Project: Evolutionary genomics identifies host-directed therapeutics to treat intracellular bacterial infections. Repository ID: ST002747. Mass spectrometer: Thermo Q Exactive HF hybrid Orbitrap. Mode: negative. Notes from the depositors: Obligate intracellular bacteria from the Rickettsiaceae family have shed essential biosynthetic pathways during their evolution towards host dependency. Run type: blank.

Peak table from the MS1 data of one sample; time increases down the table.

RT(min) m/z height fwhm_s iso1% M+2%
11.90 311.206 8.6e4 4 - -
11.90 627.521 7.3e4 4 - -
11.91 311.179 1.0e5 12 - -
11.91 267.197 8.8e4 12 - -
11.91 325.196 7.8e4 6 - -
11.91 705.557 2.8e5 29 - -
11.91 634.346 1.3e5 15 - -
11.92 873.706 1.2e5 8 - -
11.92 678.541 9.2e4 7 - -
11.92 443.338 8.3e4 8 - -
11.93 321.210 9.0e4 7 - -
11.93 920.606 8.6e4 4 - -
11.94 701.538 1.1e5 13 - -
11.94 438.294 1.1e5 28 - -
11.94 473.242 9.8e4 24 - -
11.94 380.159 7.6e4 4 - -
11.94 396.393 7.8e4 3 - -
11.95 305.216 1.0e5 13 - -
11.96 675.704 1.4e5 3 - -
11.96 620.466 1.2e5 3 - -
11.96 407.283 1.1e5 6 - -
11.96 831.658 1.0e5 7 - -
11.96 394.175 9.7e4 18 - -
11.96 231.123 7.8e4 14 - -
11.96 989.796 7.6e4 4 - -
11.97 626.549 2.9e5 20 - -
11.97 852.607 1.8e5 13 - -
11.97 255.241 1.1e5 5 - -
11.97 700.415 9.9e4 12 - -
11.97 558.329 9.3e4 6 - -
11.97 232.171 8.2e4 5 - -
11.98 395.266 3.0e5 62 - -
11.98 347.151 1.2e5 10 - -
11.98 759.618 1.0e5 5 - -
11.98 398.291 1.0e5 4 - -
11.98 267.144 7.8e4 9 - -
11.99 301.789 2.8e5 4 - -
11.99 980.765 1.4e5 13 - -
11.99 439.284 1.1e5 9 - -
11.99 704.557 1.1e5 2 - -
